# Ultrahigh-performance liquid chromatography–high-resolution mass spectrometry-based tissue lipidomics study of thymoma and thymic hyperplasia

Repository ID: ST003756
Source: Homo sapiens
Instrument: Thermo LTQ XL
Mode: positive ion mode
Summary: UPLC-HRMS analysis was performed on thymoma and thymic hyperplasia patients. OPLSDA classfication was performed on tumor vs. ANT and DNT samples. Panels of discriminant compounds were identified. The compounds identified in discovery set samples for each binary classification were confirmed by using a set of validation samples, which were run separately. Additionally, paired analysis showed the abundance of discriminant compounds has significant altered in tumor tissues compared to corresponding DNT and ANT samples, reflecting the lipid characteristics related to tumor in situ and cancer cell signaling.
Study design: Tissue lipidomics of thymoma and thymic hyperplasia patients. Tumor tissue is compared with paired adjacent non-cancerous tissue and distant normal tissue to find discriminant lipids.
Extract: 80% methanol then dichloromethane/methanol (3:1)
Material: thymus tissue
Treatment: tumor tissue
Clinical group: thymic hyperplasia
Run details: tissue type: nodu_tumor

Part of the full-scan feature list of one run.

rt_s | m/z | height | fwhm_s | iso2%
8 | 102.127 | 5.6e5 | 4 | -
12 | 102.127 | 6.0e5 | 5 | -
14 | 102.127 | 6.0e5 | 5 | -
25 | 384.348 | 2.7e6 | 10 | 2
25 | 338.342 | 1.6e5 | 9 | -
27 | 406.330 | 1.2e6 | 4 | -
27 | 137.046 | 5.1e5 | 4 | -
27 | 422.303 | 2.8e5 | 4 | -
28 | 104.107 | 4.4e7 | 3 | -
28 | 204.124 | 8.9e6 | 4 | -
28 | 182.081 | 4.6e5 | 11 | -
28 | 114.066 | 3.3e5 | 5 | -
28 | 358.202 | 3.3e5 | 4 | -
28 | 146.118 | 1.7e5 | 3 | -
29 | 104.107 | 6.6e7 | 4 | -
29 | 105.110 | 3.4e6 | 4 | -
29 | 126.022 | 2.2e6 | 9 | -
29 | 118.086 | 2.1e6 | 4 | -
29 | 175.002 | 1.6e6 | 3 | -
29 | 163.978 | 1.0e6 | 4 | -
29 | 143.049 | 9.3e5 | 9 | -
29 | 150.058 | 4.4e5 | 4 | -
30 | 162.113 | 3.8e6 | 12 | -
30 | 148.004 | 1.3e6 | 7 | -
30 | 159.028 | 1.2e6 | 5 | -
30 | 185.960 | 1.1e6 | 3 | -
30 | 243.184 | 1.0e6 | 3 | 14
30 | 122.924 | 5.6e5 | 3 | -
30 | 169.986 | 5.3e5 | 5 | -
30 | 497.234 | 1.6e5 | 6 | -
31 | 104.107 | 6.8e7 | 3 | -
31 | 105.110 | 3.5e6 | 3 | -
31 | 221.187 | 8.2e5 | 5 | -
31 | 114.893 | 2.7e5 | 9 | -
32 | 132.102 | 7.5e6 | 6 | -
32 | 175.002 | 3.8e6 | 5 | 3
32 | 292.182 | 3.7e6 | 6 | 1
32 | 137.046 | 2.6e6 | 6 | -
32 | 201.934 | 6.0e5 | 8 | -
32 | 365.157 | 4.5e5 | 6 | 5
32 | 409.183 | 4.0e5 | 6 | -
32 | 321.131 | 3.2e5 | 7 | -
32 | 453.209 | 1.9e5 | 7 | -
33 | 104.107 | 6.2e7 | 3 | -
33 | 116.070 | 2.3e6 | 6 | -
33 | 166.087 | 1.7e6 | 6 | -
33 | 112.895 | 1.1e6 | 5 | -
33 | 156.042 | 1.0e6 | 5 | -
33 | 357.233 | 7.8e5 | 5 | -
33 | 106.950 | 7.4e5 | 9 | -
33 | 203.151 | 5.5e5 | 8 | -
33 | 150.977 | 2.4e5 | 6 | -
33 | 152.022 | 1.7e5 | 4 | -
33 | 105.110 | 3.0e6 | 7 | -
33 | 118.086 | 2.9e6 | 13 | 1
33 | 122.924 | 1.2e6 | 6 | -
33 | 123.055 | 8.4e5 | 8 | -
33 | 150.058 | 6.7e5 | 9 | -
33 | 190.912 | 4.3e5 | 7 | -
33 | 275.212 | 2.1e5 | 7 | -
34 | 104.107 | 4.4e7 | 4 | -
34 | 132.102 | 7.2e6 | 8 | -
34 | 490.281 | 2.0e6 | 5 | 2
35 | 425.138 | 8.8e6 | 7 | 2
35 | 811.308 | 2.7e5 | 4 | 22
35 | 207.999 | 2.2e5 | 7 | -
35 | 409.162 | 1.5e5 | 6 | -
36 | 104.107 | 3.8e7 | 5 | -
36 | 518.312 | 6.3e6 | 7 | 2
36 | 148.061 | 2.5e6 | 4 | -
36 | 839.343 | 2.0e6 | 5 | 8
36 | 296.257 | 4.6e5 | 4 | -
36 | 120.065 | 3.7e5 | 16 | -
36 | 246.244 | 3.2e5 | 7 | -
37 | 404.208 | 3.3e6 | 7 | 1
37 | 116.070 | 2.1e6 | 9 | -
37 | 356.257 | 1.7e6 | 6 | 2
37 | 274.283 | 5.4e5 | 8 | -
37 | 400.282 | 4.6e5 | 4 | -
37 | 340.282 | 4.1e5 | 6 | -
37 | 437.193 | 4.0e5 | 6 | -
37 | 387.180 | 2.7e5 | 6 | -
37 | 384.308 | 1.8e5 | 5 | -
37 | 106.049 | 1.7e5 | 16 | -
38 | 453.169 | 1.7e7 | 9 | 3
38 | 432.239 | 8.6e6 | 8 | 1
38 | 148.061 | 3.2e6 | 9 | -
38 | 867.374 | 1.6e6 | 6 | 10
38 | 175.119 | 5.9e5 | 28 | -
38 | 770.459 | 1.6e5 | 5 | -
39 | 274.275 | 6.4e7 | 9 | 1
39 | 318.301 | 1.1e7 | 8 | 1
39 | 415.212 | 1.4e6 | 8 | -
39 | 362.327 | 1.3e6 | 8 | -
39 | 112.087 | 9.8e5 | 8 | -
40 | 688.478 | 3.5e5 | 7 | 11
40 | 644.451 | 2.6e5 | 6 | 9
40 | 230.249 | 3.9e6 | 9 | -
40 | 274.281 | 8.6e5 | 6 | 75
40 | 274.270 | 6.8e5 | 4 | -
40 | 274.267 | 6.0e5 | 6 | -
41 | 186.222 | 1.5e6 | 8 | -
41 | 286.311 | 1.8e5 | 7 | -
42 | 148.061 | 2.6e6 | 8 | -
42 | 112.087 | 1.6e6 | 3 | -
42 | 316.285 | 1.6e5 | 7 | -
43 | 104.107 | 6.5e6 | 3 | -
43 | 301.178 | 2.5e5 | 4 | -
43 | 280.249 | 2.0e5 | 6 | -
43 | 390.358 | 1.8e5 | 6 | -
44 | 346.332 | 2.0e6 | 7 | 1
44 | 272.260 | 9.9e5 | 6 | -
44 | 126.102 | 6.6e5 | 10 | -
45 | 104.107 | 8.5e6 | 10 | -
45 | 302.306 | 5.3e6 | 7 | 1
45 | 336.231 | 1.1e6 | 9 | 3
45 | 553.313 | 5.7e5 | 4 | -
45 | 597.339 | 2.0e5 | 5 | -
45 | 638.329 | 1.8e5 | 6 | -
46 | 296.259 | 2.1e6 | 7 | 1
46 | 465.262 | 1.5e6 | 5 | 2
46 | 334.215 | 1.1e6 | 7 | 3
46 | 509.288 | 1.1e6 | 5 | 3
46 | 118.086 | 8.9e5 | 14 | -
46 | 280.264 | 8.8e5 | 9 | -
46 | 372.311 | 2.5e5 | 6 | -
47 | 444.333 | 1.8e6 | 6 | 1
47 | 421.236 | 1.3e6 | 6 | 3
47 | 488.359 | 1.0e6 | 5 | 1
47 | 279.160 | 5.1e5 | 7 | -
47 | 532.384 | 4.4e5 | 5 | -
47 | 766.531 | 2.6e5 | 6 | 8
47 | 317.115 | 2.6e5 | 5 | -
47 | 526.291 | 2.5e5 | 12 | -
47 | 743.433 | 2.3e5 | 6 | -
47 | 787.459 | 1.7e5 | 5 | -
47 | 810.556 | 1.7e5 | 6 | -
47 | 112.087 | 2.8e6 | 6 | -
47 | 400.307 | 2.0e6 | 6 | 1
47 | 377.209 | 5.4e5 | 4 | -
47 | 416.337 | 4.7e5 | 4 | -
47 | 722.506 | 4.5e5 | 5 | 7
47 | 699.407 | 2.4e5 | 5 | -
47 | 448.341 | 1.6e5 | 6 | -
48 | 544.341 | 2.9e6 | 6 | 2
48 | 356.280 | 1.1e6 | 6 | -
48 | 634.453 | 8.1e5 | 6 | 4
48 | 678.480 | 6.2e5 | 5 | 5
48 | 424.343 | 5.5e5 | 5 | -
48 | 611.355 | 2.5e5 | 6 | -
48 | 655.381 | 2.5e5 | 5 | -
48 | 398.327 | 1.7e5 | 7 | -
49 | 298.275 | 1.4e6 | 8 | -
49 | 502.293 | 8.2e5 | 5 | -
49 | 590.427 | 7.4e5 | 5 | 4
49 | 288.200 | 4.5e5 | 6 | -
49 | 442.353 | 3.6e5 | 5 | -
49 | 308.280 | 1.6e5 | 6 | -
50 | 520.341 | 4.6e6 | 7 | 1
50 | 374.364 | 1.3e6 | 5 | -
50 | 300.290 | 1.2e6 | 6 | -
50 | 546.400 | 6.0e5 | 5 | 2
50 | 502.374 | 4.2e5 | 5 | -
50 | 342.373 | 2.3e5 | 4 | -
50 | 567.329 | 1.9e5 | 5 | -
51 | 330.337 | 3.4e6 | 6 | 1
51 | 112.087 | 2.7e6 | 5 | -
51 | 400.378 | 6.9e5 | 5 | -
51 | 102.127 | 2.9e5 | 17 | -
51 | 458.347 | 2.3e5 | 5 | -
52 | 356.353 | 2.3e6 | 6 | 1
52 | 546.356 | 5.9e5 | 5 | -
52 | 550.447 | 4.8e5 | 5 | 4
52 | 134.045 | 3.8e5 | 24 | -
52 | 548.300 | 1.7e5 | 5 | -
53 | 400.343 | 6.2e6 | 5 | 1
53 | 112.087 | 2.8e6 | 13 | -
54 | 426.359 | 2.1e6 | 6 | -
54 | 422.303 | 2.4e5 | 20 | -
54 | 496.340 | 1.7e7 | 7 | 3
54 | 452.374 | 5.5e5 | 6 | -
54 | 278.248 | 4.8e5 | 6 | -
54 | 534.295 | 3.2e5 | 4 | -
54 | 444.368 | 2.8e5 | 5 | -
55 | 522.356 | 4.1e6 | 7 | 2
55 | 352.321 | 2.1e5 | 6 | -
55 | 326.306 | 1.6e5 | 5 | -
57 | 454.293 | 6.2e5 | 5 | -
57 | 254.248 | 3.4e5 | 5 | -
57 | 533.503 | 1.8e5 | 4 | -
58 | 132.102 | 8.6e5 | 12 | -
58 | 480.309 | 5.9e5 | 5 | -
58 | 534.451 | 4.8e5 | 5 | 3
58 | 548.371 | 3.0e5 | 6 | -
59 | 326.379 | 5.5e5 | 5 | -
59 | 126.102 | 5.3e5 | 23 | -
59 | 316.231 | 5.2e5 | 6 | -
59 | 402.394 | 3.2e5 | 4 | -
60 | 358.369 | 2.9e6 | 7 | 1
61 | 559.521 | 7.1e6 | 7 | 5
61 | 302.246 | 6.1e5 | 6 | -
61 | 318.220 | 5.0e5 | 6 | 3
62 | 280.264 | 9.2e6 | 9 | 1
62 | 297.291 | 1.4e6 | 9 | 1
62 | 482.360 | 3.0e5 | 7 | -
62 | 406.329 | 2.0e5 | 13 | -
62 | 428.374 | 5.9e6 | 9 | 2
62 | 408.294 | 3.1e6 | 7 | 2
62 | 438.299 | 1.7e6 | 6 | 1
62 | 121.122 | 1.8e5 | 49 | -
63 | 454.390 | 1.3e6 | 8 | 1
63 | 354.337 | 2.6e5 | 6 | -
63 | 508.376 | 2.1e5 | 7 | -
63 | 464.313 | 2.1e5 | 6 | -
66 | 112.087 | 1.7e6 | 4 | -
66 | 480.405 | 5.0e5 | 5 | -
66 | 535.520 | 4.9e5 | 3 | -
66 | 270.316 | 2.5e5 | 5 | -
67 | 561.537 | 2.7e6 | 4 | -
68 | 112.087 | 2.0e6 | 8 | -
68 | 537.536 | 1.9e6 | 5 | 2
68 | 156.077 | 9.3e5 | 4 | -
68 | 330.247 | 8.7e5 | 10 | 2
68 | 134.045 | 8.4e5 | 9 | -
68 | 147.113 | 8.2e5 | 4 | -
69 | 256.264 | 1.4e6 | 10 | -
69 | 132.102 | 6.0e5 | 11 | -
69 | 1047.734 | 2.6e5 | 5 | 12
70 | 524.372 | 1.1e7 | 8 | 2
70 | 563.552 | 4.7e7 | 8 | 8
70 | 282.280 | 3.0e7 | 10 | 1
70 | 148.060 | 3.5e6 | 4 | -
70 | 189.102 | 3.3e5 | 17 | -
70 | 147.077 | 3.1e5 | 8 | -
70 | 130.050 | 1.6e5 | 7 | -
71 | 299.306 | 4.3e6 | 11 | -
71 | 175.119 | 1.2e6 | 11 | -
71 | 134.045 | 1.1e6 | 7 | -
72 | 148.061 | 3.3e6 | 4 | -
72 | 304.262 | 2.3e6 | 10 | 1
72 | 482.325 | 2.1e6 | 11 | 2
72 | 320.236 | 9.9e5 | 9 | 4
72 | 585.532 | 6.4e5 | 10 | 6
72 | 563.575 | 2.5e5 | 8 | 7
72 | 282.288 | 2.1e5 | 9 | -
72 | 282.286 | 2.0e5 | 11 | -
73 | 344.262 | 6.1e6 | 6 | 2
73 | 563.538 | 3.2e5 | 5 | 4
73 | 625.532 | 2.5e5 | 6 | 7
73 | 563.526 | 1.9e5 | 8 | 6
73 | 282.271 | 1.8e5 | 10 | -
73 | 563.582 | 1.6e5 | 9 | -
74 | 105.042 | 1.6e5 | 12 | -
75 | 112.087 | 1.7e6 | 6 | -
75 | 370.278 | 1.5e6 | 7 | 2
77 | 589.566 | 1.8e5 | 9 | -
78 | 112.087 | 1.1e6 | 4 | -
79 | 406.329 | 2.8e5 | 13 | -
81 | 558.438 | 2.5e6 | 8 | 2
82 | 112.087 | 9.6e5 | 8 | -
83 | 466.330 | 1.3e6 | 7 | 1
84 | 456.405 | 4.5e5 | 7 | 2
84 | 102.127 | 2.3e5 | 8 | -
85 | 118.086 | 2.8e5 | 10 | -
87 | 102.127 | 2.9e5 | 5 | -
89 | 132.102 | 4.5e5 | 9 | -
90 | 102.127 | 2.8e5 | 6 | -
93 | 565.567 | 1.0e6 | 6 | 1
94 | 112.087 | 4.2e5 | 4 | -
94 | 358.278 | 1.6e5 | 7 | -
95 | 567.583 | 1.5e6 | 7 | 3
95 | 116.070 | 1.8e5 | 8 | -
96 | 148.060 | 3.8e5 | 15 | -
96 | 104.107 | 2.4e5 | 10 | -
96 | 134.045 | 2.3e5 | 16 | -
97 | 593.599 | 3.8e6 | 7 | 6
97 | 284.295 | 1.7e6 | 10 | 1
98 | 619.615 | 5.8e6 | 14 | 9
98 | 310.311 | 4.4e6 | 16 | 1
98 | 327.338 | 6.5e5 | 16 | 1
98 | 332.293 | 5.1e5 | 6 | -
99 | 116.070 | 2.0e5 | 17 | -
100 | 132.102 | 4.1e5 | 10 | -
100 | 391.285 | 2.2e5 | 30 | -
101 | 591.584 | 9.7e5 | 20 | -
103 | 456.441 | 3.0e5 | 8 | 2
106 | 102.127 | 2.2e5 | 5 | -
108 | 372.294 | 8.8e5 | 8 | 2
108 | 132.102 | 3.2e5 | 9 | -
112 | 104.107 | 1.5e5 | 25 | -
113 | 102.127 | 3.1e5 | 7 | -
114 | 118.086 | 2.0e5 | 4 | -
116 | 132.102 | 3.4e5 | 19 | -
116 | 116.070 | 1.6e5 | 13 | -
122 | 934.642 | 1.9e5 | 8 | 12
123 | 431.179 | 5.8e5 | 8 | 1
131 | 102.127 | 4.6e5 | 20 | -
131 | 118.086 | 2.0e5 | 8 | -
138 | 118.086 | 1.9e5 | 17 | -
139 | 102.127 | 5.0e5 | 10 | -
139 | 132.102 | 2.7e5 | 16 | -
142 | 184.074 | 5.8e5 | 46 | -
146 | 102.127 | 4.9e5 | 18 | -
147 | 102.127 | 4.8e5 | 4 | -
149 | 118.086 | 1.7e5 | 11 | -
150 | 429.406 | 3.9e5 | 27 | 1
150 | 132.102 | 2.2e5 | 5 | -
157 | 312.327 | 2.5e5 | 10 | 1
158 | 675.679 | 4.3e6 | 9 | 11
158 | 338.342 | 2.6e6 | 9 | 2
158 | 649.663 | 1.2e6 | 8 | 5
158 | 355.369 | 3.4e5 | 9 | 2
161 | 484.473 | 2.2e5 | 20 | 2
171 | 642.438 | 3.4e5 | 9 | 4
173 | 102.127 | 4.1e5 | 5 | -
178 | 102.127 | 4.5e5 | 4 | -
180 | 102.127 | 4.8e5 | 4 | -
180 | 118.086 | 1.6e5 | 10 | -
184 | 184.074 | 4.8e5 | 96 | -
185 | 102.127 | 5.1e5 | 7 | -
188 | 429.406 | 5.8e5 | 28 | -
188 | 102.127 | 4.9e5 | 5 | -
191 | 102.127 | 4.1e5 | 8 | -
198 | 442.317 | 2.7e5 | 9 | 1
200 | 836.546 | 3.1e5 | 11 | 6
201 | 132.102 | 2.0e5 | 15 | -
205 | 102.127 | 3.4e5 | 6 | -
207 | 102.127 | 3.3e5 | 5 | -
210 | 102.127 | 3.5e5 | 9 | -
211 | 132.102 | 1.7e5 | 8 | -
219 | 670.469 | 3.8e5 | 9 | 4
221 | 102.127 | 4.0e5 | 4 | -
228 | 102.127 | 4.5e5 | 11 | -
233 | 102.127 | 4.7e5 | 7 | -
233 | 556.530 | 1.6e5 | 8 | 2
234 | 102.127 | 4.8e5 | 5 | -
234 | 132.102 | 1.8e5 | 9 | -
237 | 102.127 | 4.9e5 | 5 | -
242 | 102.127 | 4.8e5 | 5 | -
242 | 788.546 | 4.7e5 | 10 | 5
245 | 132.102 | 1.7e5 | 20 | -
249 | 102.127 | 4.7e5 | 7 | -
251 | 512.504 | 4.0e6 | 11 | 5
255 | 102.127 | 5.4e5 | 8 | -
258 | 538.520 | 3.8e5 | 11 | 3
259 | 102.127 | 5.0e5 | 4 | -
260 | 804.557 | 1.7e6 | 17 | 10
261 | 132.102 | 1.5e5 | 5 | -
263 | 670.469 | 3.5e5 | 8 | 4
265 | 430.409 | 2.7e5 | 76 | -
268 | 385.351 | 6.7e5 | 119 | -
268 | 102.127 | 5.4e5 | 5 | -
268 | 838.562 | 3.8e5 | 10 | 6
270 | 429.406 | 1.1e6 | 78 | -
273 | 854.573 | 1.2e6 | 8 | 9
273 | 782.562 | 1.7e5 | 8 | -
275 | 102.127 | 4.8e5 | 7 | -
279 | 675.546 | 3.9e6 | 10 | 8
279 | 102.127 | 4.5e5 | 4 | -
280 | 102.127 | 4.7e5 | 9 | -
288 | 701.562 | 6.6e6 | 10 | 9
291 | 754.541 | 1.4e6 | 10 | 6
291 | 788.547 | 1.1e6 | 9 | 6
291 | 121.122 | 1.8e5 | 16 | -
293 | 830.573 | 5.6e6 | 21 | -
293 | 102.127 | 4.3e5 | 4 | -
296 | 132.102 | 1.5e5 | 22 | -
300 | 384.348 | 2.5e6 | 174 | -
300 | 790.563 | 1.4e6 | 5 | 5
300 | 698.501 | 2.9e5 | 6 | 5
300 | 1153.723 | 2.8e5 | 5 | 15
303 | 102.127 | 6.4e5 | 4 | -
304 | 730.541 | 5.0e6 | 9 | 10
304 | 856.588 | 1.9e6 | 15 | 8
304 | 132.102 | 1.6e5 | 13 | -
305 | 189.102 | 1.9e5 | 9 | -
307 | 406.330 | 8.4e5 | 13 | -
308 | 788.526 | 6.8e5 | 7 | 8
308 | 338.342 | 3.2e5 | 10 | -
308 | 369.352 | 2.5e5 | 10 | -
308 | 704.523 | 2.4e5 | 13 | 6
308 | 237.092 | 2.0e5 | 25 | -
310 | 677.560 | 2.1e5 | 6 | 5
310 | 807.601 | 2.1e5 | 11 | -
310 | 806.601 | 4.0e5 | 11 | 16
310 | 806.535 | 3.6e5 | 10 | 15
310 | 806.640 | 2.3e5 | 6 | 14
310 | 806.516 | 1.8e5 | 5 | -
310 | 806.498 | 1.7e5 | 8 | -
310 | 422.762 | 1.6e5 | 7 | -
312 | 806.573 | 6.9e7 | 10 | 14
312 | 828.552 | 1.7e6 | 8 | -
312 | 121.122 | 2.6e5 | 234 | -
313 | 844.525 | 2.8e5 | 7 | 11
315 | 833.589 | 1.2e6 | 10 | 4
317 | 102.127 | 4.7e5 | 6 | -
317 | 780.557 | 1.5e7 | 12 | -
317 | 783.564 | 2.0e5 | 6 | -
319 | 876.560 | 6.1e5 | 9 | 9
321 | 689.561 | 3.1e6 | 6 | 6
